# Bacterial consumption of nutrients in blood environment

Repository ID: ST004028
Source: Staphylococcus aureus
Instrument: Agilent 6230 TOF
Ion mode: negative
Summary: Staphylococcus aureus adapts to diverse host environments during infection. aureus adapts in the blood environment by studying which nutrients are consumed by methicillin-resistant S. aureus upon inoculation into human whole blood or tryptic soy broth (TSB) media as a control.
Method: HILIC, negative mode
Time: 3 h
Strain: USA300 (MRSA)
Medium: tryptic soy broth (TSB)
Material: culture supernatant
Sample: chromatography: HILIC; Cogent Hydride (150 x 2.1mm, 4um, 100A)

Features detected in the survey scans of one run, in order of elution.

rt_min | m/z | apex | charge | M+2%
6.23 | 464.087 | 8.8e3 | - | -
6.23 | 362.202 | 7.9e3 | - | -
6.23 | 137.968 | 7.9e3 | - | -
6.23 | 444.891 | 6.7e3 | - | -
6.25 | 65.999 | 1.4e4 | - | -
6.25 | 179.055 | 1.4e4 | - | -
6.25 | 177.066 | 1.4e4 | - | -
6.25 | 104.953 | 1.3e4 | - | -
6.25 | 157.021 | 8.1e3 | - | -
6.25 | 521.326 | 8.0e3 | 1 | -
6.25 | 716.842 | 7.0e3 | - | -
6.26 | 380.094 | 9.0e3 | - | -
6.26 | 651.871 | 8.1e3 | - | -
6.26 | 215.034 | 6.3e3 | - | -
6.26 | 1038.001 | 6.1e3 | - | -
6.28 | 102.956 | 3.7e4 | - | -
6.28 | 714.843 | 1.9e4 | - | -
6.28 | 136.981 | 1.8e4 | - | -
6.28 | 170.943 | 1.6e4 | - | -
6.28 | 57.976 | 1.4e4 | - | -
6.28 | 180.053 | 1.1e4 | - | -
6.28 | 84.009 | 1.1e4 | - | -
6.28 | 312.105 | 1.0e4 | - | -
6.28 | 699.476 | 8.6e3 | 1 | -
6.28 | 506.334 | 7.4e3 | - | -
6.28 | 197.962 | 7.2e3 | - | -
6.28 | 240.086 | 6.7e3 | - | -
6.28 | 301.107 | 6.4e3 | - | -
6.30 | 248.039 | 1.6e4 | - | -
6.30 | 512.878 | 7.4e3 | - | -
6.30 | 308.915 | 6.7e3 | - | -
6.31 | 649.512 | 2.9e4 | 1 | -
6.31 | 129.974 | 2.0e4 | - | -
6.33 | 61.988 | 2.4e4 | - | -
6.33 | 293.048 | 2.3e4 | 1 | -
6.33 | 133.922 | 1.6e4 | - | -
6.33 | 154.036 | 6.7e3 | - | -
6.38 | 572.195 | 1.9e4 | 1 | -
6.38 | 640.182 | 9.5e3 | 1 | -
6.38 | 258.144 | 9.3e3 | - | -
6.38 | 625.334 | 8.1e3 | 1 | -
6.38 | 708.170 | 6.1e3 | - | -
6.40 | 550.213 | 9.6e3 | - | -
6.41 | 145.060 | 1.4e4 | - | -
6.41 | 647.929 | 1.0e4 | - | -
6.41 | 281.036 | 7.1e3 | - | -
6.43 | 172.021 | 5.2e4 | - | -
6.43 | 104.034 | 3.2e4 | - | -
6.43 | 240.008 | 2.2e4 | - | -
6.43 | 218.935 | 1.7e4 | - | -
6.43 | 213.047 | 1.2e4 | - | -
6.43 | 715.917 | 9.7e3 | - | -
6.43 | 307.996 | 9.2e3 | - | -
6.43 | 443.971 | 8.3e3 | - | -
6.43 | 783.904 | 7.9e3 | - | -
6.43 | 851.891 | 6.2e3 | - | -
6.45 | 115.919 | 2.0e4 | - | -
6.45 | 1065.925 | 1.6e4 | 1 | -
6.45 | 142.927 | 1.2e4 | - | -
6.45 | 579.944 | 1.0e4 | - | -
6.45 | 511.957 | 1.0e4 | - | -
6.45 | 230.113 | 1.0e4 | - | -
6.45 | 375.984 | 8.9e3 | - | -
6.50 | 116.926 | 1.0e4 | - | -
6.50 | 112.937 | 1.0e4 | - | -
6.50 | 130.929 | 7.7e3 | - | -
6.51 | 369.137 | 8.0e3 | - | -
6.53 | 301.148 | 1.4e4 | - | -
6.53 | 146.923 | 8.9e3 | - | -
6.53 | 1037.992 | 6.7e3 | - | -
6.55 | 215.101 | 6.1e3 | - | -
6.70 | 915.594 | 2.4e4 | - | -
6.70 | 142.011 | 1.6e4 | - | -
6.70 | 273.069 | 1.2e4 | - | -
6.70 | 209.998 | 1.1e4 | - | -
6.70 | 876.823 | 6.6e3 | - | -
6.71 | 740.490 | 1.1e4 | 1 | -
6.73 | 740.846 | 1.3e4 | - | -
6.73 | 808.834 | 1.1e4 | - | -
6.73 | 204.969 | 8.5e3 | - | -
6.73 | 594.843 | 7.2e3 | - | -
6.73 | 662.830 | 6.7e3 | - | -
6.75 | 205.081 | 4.3e4 | - | -
6.75 | 672.858 | 1.8e4 | 1 | -
6.75 | 916.597 | 1.4e4 | 1 | -
6.75 | 730.818 | 6.2e3 | - | -
6.78 | 363.127 | 4.9e4 | 1 | -
6.78 | 503.164 | 7.2e3 | - | -
6.80 | 617.154 | 6.3e3 | - | -
6.81 | 604.870 | 2.0e4 | - | -
6.81 | 549.166 | 9.9e3 | - | -
6.81 | 130.928 | 7.0e3 | - | -
6.83 | 359.156 | 7.0e3 | - | -
6.83 | 220.072 | 6.3e3 | - | -
6.85 | 526.855 | 7.2e3 | - | -
6.85 | 824.809 | 6.7e3 | - | -
6.86 | 468.895 | 2.1e4 | - | -
6.88 | 536.883 | 2.2e4 | - | -
6.88 | 1038.001 | 6.9e3 | - | -
6.90 | 688.832 | 1.0e4 | - | -
6.90 | 563.182 | 8.9e3 | - | -
6.93 | 136.863 | 1.7e4 | - | -
6.93 | 677.544 | 7.9e3 | - | -
6.93 | 695.253 | 6.5e3 | 1 | -
6.95 | 132.866 | 4.6e4 | - | -
6.96 | 134.865 | 4.9e4 | - | -
6.96 | 756.821 | 9.0e3 | - | -
6.96 | 251.099 | 6.3e3 | - | -
6.98 | 237.983 | 3.9e4 | - | -
6.98 | 305.077 | 3.5e4 | - | -
6.98 | 379.122 | 2.9e4 | 1 | -
6.98 | 311.046 | 2.4e4 | - | -
6.98 | 280.097 | 6.9e3 | - | -
6.98 | 441.053 | 6.8e3 | - | -
7.00 | 243.058 | 4.6e4 | 1 | -
7.00 | 301.149 | 2.5e4 | 1 | -
7.00 | 373.065 | 2.0e4 | 1 | -
7.00 | 265.128 | 6.6e3 | - | -
7.01 | 381.084 | 4.2e4 | 1 | -
7.01 | 617.275 | 8.1e3 | 1 | -
7.03 | 313.097 | 2.1e4 | 1 | -
7.03 | 267.091 | 8.5e3 | - | -
7.03 | 413.163 | 7.2e3 | - | -
7.03 | 304.033 | 6.7e3 | - | -
7.03 | 312.132 | 6.7e3 | - | -
7.05 | 279.070 | 3.4e4 | - | -
7.05 | 400.908 | 2.3e4 | - | -
7.05 | 345.176 | 1.9e4 | 1 | -
7.05 | 688.327 | 1.3e4 | 1 | -
7.05 | 756.315 | 7.3e3 | - | -
7.05 | 652.370 | 6.7e3 | 1 | -
7.06 | 211.082 | 2.8e4 | 1 | -
7.06 | 666.345 | 1.5e4 | 1 | -
7.06 | 552.857 | 1.3e4 | - | -
7.06 | 620.844 | 1.2e4 | - | -
7.06 | 165.074 | 8.0e3 | - | -
7.06 | 772.795 | 6.1e3 | - | -
7.08 | 337.150 | 2.7e4 | - | -
7.08 | 332.920 | 2.5e4 | - | -
7.08 | 405.139 | 2.1e4 | 1 | -
7.08 | 449.236 | 9.1e3 | - | -
7.08 | 718.372 | 8.9e3 | 1 | -
7.10 | 352.161 | 3.6e4 | 1 | -
7.10 | 420.149 | 3.5e4 | 1 | -
7.10 | 511.255 | 2.6e4 | 1 | -
7.10 | 306.155 | 1.8e4 | - | -
7.10 | 650.387 | 1.8e4 | 1 | -
7.10 | 484.869 | 1.3e4 | - | -
7.10 | 636.818 | 9.4e3 | - | -
7.10 | 704.806 | 8.0e3 | - | -
7.11 | 416.882 | 2.0e4 | - | -
7.11 | 349.111 | 1.6e4 | - | -
7.11 | 568.830 | 1.3e4 | - | -
7.11 | 500.844 | 1.3e4 | - | -
7.11 | 442.227 | 1.1e4 | - | -
7.11 | 652.793 | 1.1e4 | - | -
7.11 | 720.780 | 8.7e3 | - | -
7.11 | 426.234 | 7.1e3 | - | -
7.11 | 804.740 | 7.1e3 | - | -
7.11 | 788.768 | 7.0e3 | - | -
7.11 | 442.170 | 6.1e3 | - | -
7.13 | 348.894 | 2.3e4 | - | -
7.13 | 432.855 | 1.9e4 | - | -
7.13 | 584.805 | 1.1e4 | - | -
7.13 | 281.124 | 1.0e4 | - | -
7.13 | 736.753 | 7.5e3 | - | -
7.15 | 516.817 | 1.5e4 | - | -
7.15 | 668.767 | 9.2e3 | - | -
7.15 | 752.727 | 7.4e3 | - | -
7.15 | 836.690 | 7.2e3 | - | -
7.15 | 282.906 | 6.2e3 | - | -
7.16 | 321.051 | 4.4e4 | - | -
7.16 | 280.907 | 3.2e4 | - | -
7.16 | 448.830 | 2.2e4 | - | -
7.16 | 532.791 | 1.6e4 | - | -
7.16 | 684.740 | 1.3e4 | - | -
7.16 | 600.778 | 1.2e4 | - | -
7.16 | 768.702 | 1.1e4 | 1 | 57
7.16 | 852.663 | 8.8e3 | - | -
7.16 | 323.051 | 7.9e3 | - | -
7.16 | 366.867 | 7.8e3 | - | -
7.16 | 488.975 | 6.5e3 | - | -
7.18 | 450.829 | 7.3e3 | - | -
7.20 | 618.751 | 7.0e3 | - | -
7.21 | 364.868 | 3.0e4 | - | -
7.21 | 405.013 | 1.2e4 | - | -
7.21 | 129.964 | 1.1e4 | - | -
7.25 | 114.054 | 1.5e4 | - | -
7.25 | 182.044 | 1.4e4 | - | -
7.25 | 198.016 | 8.2e3 | - | -
7.28 | 854.742 | 6.2e3 | - | -
7.30 | 250.028 | 7.3e3 | - | -
7.30 | 266.003 | 6.8e3 | - | -
7.31 | 282.993 | 1.7e4 | - | -
7.31 | 366.954 | 1.3e4 | - | -
7.31 | 466.889 | 9.6e3 | - | -
7.31 | 534.876 | 9.4e3 | - | -
7.31 | 550.851 | 6.9e3 | - | -
7.33 | 215.006 | 4.9e4 | 1 | 11
7.33 | 298.967 | 1.6e4 | - | -
